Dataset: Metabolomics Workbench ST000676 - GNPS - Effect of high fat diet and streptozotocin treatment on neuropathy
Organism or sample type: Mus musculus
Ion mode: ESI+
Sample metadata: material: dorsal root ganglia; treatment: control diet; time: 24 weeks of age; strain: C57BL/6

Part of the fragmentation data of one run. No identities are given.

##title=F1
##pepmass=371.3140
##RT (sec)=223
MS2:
m/z 59.0628 int 23
m/z 71.0859 int 5
m/z 74.0984 int 7
m/z 84.0828 int 3
m/z 88.1132 int 46
m/z 101.0592 int 12
m/z 111.0434 int 36
m/z 129.0544 int 100
m/z 147.0646 int 21
m/z 241.1797 int 36
m/z 259.1875 int 33
m/z 259.2022 int 9
m/z 268.9757 int 5
m/z 270.2411 int 5
m/z 270.2898 int 10
m/z 298.3195 int 14
m/z 311.3154 int 4
m/z 312.3279 int 13
m/z 326.3196 int 4
m/z 336.3002 int 9
m/z 352.9478 int 5
m/z 353.3656 int 18
m/z 354.2125 int 3
m/z 354.3475 int 27
$$$$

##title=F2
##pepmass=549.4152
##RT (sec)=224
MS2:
m/z 85.1026 int 2
m/z 89.0618 int 5
m/z 133.0831 int 5
m/z 177.1128 int 3
m/z 204.9767 int 5
m/z 265.1709 int 2
m/z 270.3161 int 21
m/z 271.3234 int 24
m/z 317.1060 int 19
m/z 341.3495 int 3
m/z 406.2289 int 2
m/z 406.2526 int 4
m/z 408.3824 int 4
m/z 489.2497 int 56
m/z 540.8864 int 2
m/z 540.9031 int 18
m/z 541.4055 int 5
m/z 547.3315 int 3
m/z 549.4161 int 100
$$$$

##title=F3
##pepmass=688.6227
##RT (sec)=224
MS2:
m/z 149.0247 int 3
m/z 298.3147 int 24
m/z 298.3470 int 100
m/z 391.2903 int 5
m/z 688.6230 int 61
$$$$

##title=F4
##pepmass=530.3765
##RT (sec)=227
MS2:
m/z 58.0733 int 5
m/z 74.0973 int 9
m/z 132.1339 int 2
m/z 139.1243 int 2
m/z 140.1062 int 3
m/z 140.1175 int 3
m/z 140.1464 int 11
m/z 151.1416 int 2
m/z 252.1176 int 2
m/z 256.2646 int 9
m/z 257.2694 int 9
m/z 301.2847 int 3
m/z 317.0960 int 3
m/z 333.2104 int 3
m/z 355.2891 int 4
m/z 389.3047 int 2
m/z 410.2827 int 8
m/z 413.2729 int 2
m/z 417.3032 int 3
m/z 473.9119 int 18
m/z 474.4153 int 11
m/z 495.3739 int 4
m/z 495.4108 int 8
m/z 495.4227 int 4
m/z 513.2853 int 3
m/z 513.4116 int 8
m/z 521.8684 int 3
m/z 530.3730 int 100
$$$$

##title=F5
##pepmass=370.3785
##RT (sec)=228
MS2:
m/z 59.0632 int 100
m/z 88.1110 int 10
m/z 95.0857 int 4
m/z 109.0959 int 4
m/z 121.0627 int 4
m/z 135.1169 int 5
m/z 165.0969 int 6
m/z 201.9697 int 5
m/z 227.1265 int 6
m/z 254.2824 int 17
m/z 310.3074 int 8
m/z 310.3182 int 9
m/z 312.3260 int 21
m/z 314.3052 int 27
m/z 324.3120 int 8
m/z 324.3298 int 5
m/z 325.3304 int 94
m/z 335.2701 int 4
m/z 335.3341 int 8
m/z 338.3252 int 6
m/z 352.3591 int 33
m/z 352.3947 int 71
m/z 353.2601 int 5
m/z 353.2934 int 7
m/z 353.3397 int 91
$$$$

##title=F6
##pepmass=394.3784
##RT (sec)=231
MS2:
m/z 57.0697 int 3
m/z 59.0625 int 84
m/z 71.0888 int 6
m/z 149.0221 int 22
m/z 150.0258 int 29
m/z 151.0272 int 35
m/z 152.0305 int 11
m/z 167.0292 int 3
m/z 168.0361 int 4
m/z 169.0372 int 4
m/z 195.1215 int 3
m/z 281.1716 int 4
m/z 282.1753 int 5
m/z 294.1886 int 3
m/z 377.2623 int 62
m/z 377.3208 int 6
m/z 394.3774 int 100
$$$$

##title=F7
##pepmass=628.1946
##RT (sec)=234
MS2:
m/z 207.0312 int 6
m/z 223.0639 int 26
m/z 241.0722 int 3
m/z 266.9990 int 19
m/z 281.0521 int 19
m/z 297.0845 int 9
m/z 341.0188 int 17
m/z 355.0707 int 94
m/z 371.1020 int 100
m/z 429.0871 int 18
m/z 445.1206 int 29
m/z 593.1615 int 9
m/z 611.1722 int 8
m/z 628.1943 int 87
$$$$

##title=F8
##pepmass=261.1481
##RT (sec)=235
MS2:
m/z 54.9891 int 3
m/z 71.9518 int 10
m/z 98.9743 int 100
m/z 99.9791 int 69
m/z 140.0015 int 12
m/z 140.0059 int 14
m/z 141.0049 int 37
m/z 142.0276 int 11
m/z 158.9192 int 6
m/z 158.9980 int 15
m/z 159.0312 int 41
m/z 159.0385 int 6
m/z 159.9977 int 21
m/z 160.0029 int 5
m/z 160.0172 int 6
m/z 160.0311 int 35
m/z 160.0388 int 20
m/z 160.8941 int 9
m/z 178.0070 int 3
m/z 200.0221 int 10
m/z 201.0137 int 45
m/z 201.0601 int 36
m/z 215.1029 int 13
m/z 219.1281 int 10
m/z 244.1186 int 4
$$$$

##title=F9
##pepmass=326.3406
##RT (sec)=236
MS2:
m/z 57.0736 int 1
m/z 59.0494 int 1
m/z 71.0862 int 2
m/z 81.0720 int 1
m/z 88.1138 int 5
m/z 98.9843 int 1
m/z 117.0976 int 1
m/z 155.0284 int 3
m/z 225.2195 int 1
m/z 229.1094 int 1
m/z 239.1474 int 1
m/z 240.2659 int 2
m/z 242.2827 int 1
m/z 256.2636 int 32
m/z 256.2949 int 3
m/z 266.1545 int 2
m/z 270.2828 int 4
m/z 284.2965 int 1
m/z 285.1648 int 10
m/z 308.3355 int 1
m/z 309.1701 int 1
m/z 309.2050 int 2
m/z 309.2266 int 3
m/z 309.2755 int 3
m/z 326.3434 int 100
$$$$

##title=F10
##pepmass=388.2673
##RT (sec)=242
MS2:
m/z 101.0604 int 7
m/z 111.0440 int 13
m/z 129.0543 int 45
m/z 147.0642 int 13
m/z 241.1782 int 12
m/z 259.1906 int 20
m/z 371.2240 int 5
m/z 371.3161 int 100
m/z 388.2708 int 41
$$$$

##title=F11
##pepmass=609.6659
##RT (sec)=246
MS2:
m/z 284.3316 int 100
m/z 285.3373 int 4
m/z 326.3404 int 42
m/z 609.6644 int 30
$$$$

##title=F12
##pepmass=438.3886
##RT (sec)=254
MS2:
m/z 88.1144 int 3
m/z 150.0298 int 3
m/z 173.0410 int 4
m/z 218.0536 int 4
m/z 239.1511 int 3
m/z 262.0493 int 10
m/z 284.3315 int 33
m/z 285.1684 int 7
m/z 285.3376 int 3
m/z 325.3268 int 4
m/z 338.3387 int 2
m/z 352.3559 int 20
m/z 365.3624 int 2
m/z 378.0097 int 2
m/z 378.1235 int 4
m/z 378.1415 int 4
m/z 378.3766 int 14
m/z 378.4037 int 4
m/z 393.2851 int 3
m/z 393.3094 int 2
m/z 396.1541 int 2
m/z 397.2908 int 34
m/z 420.3564 int 3
m/z 420.4219 int 5
m/z 421.3253 int 3
m/z 421.3535 int 8
m/z 421.4004 int 3
m/z 438.3920 int 100
$$$$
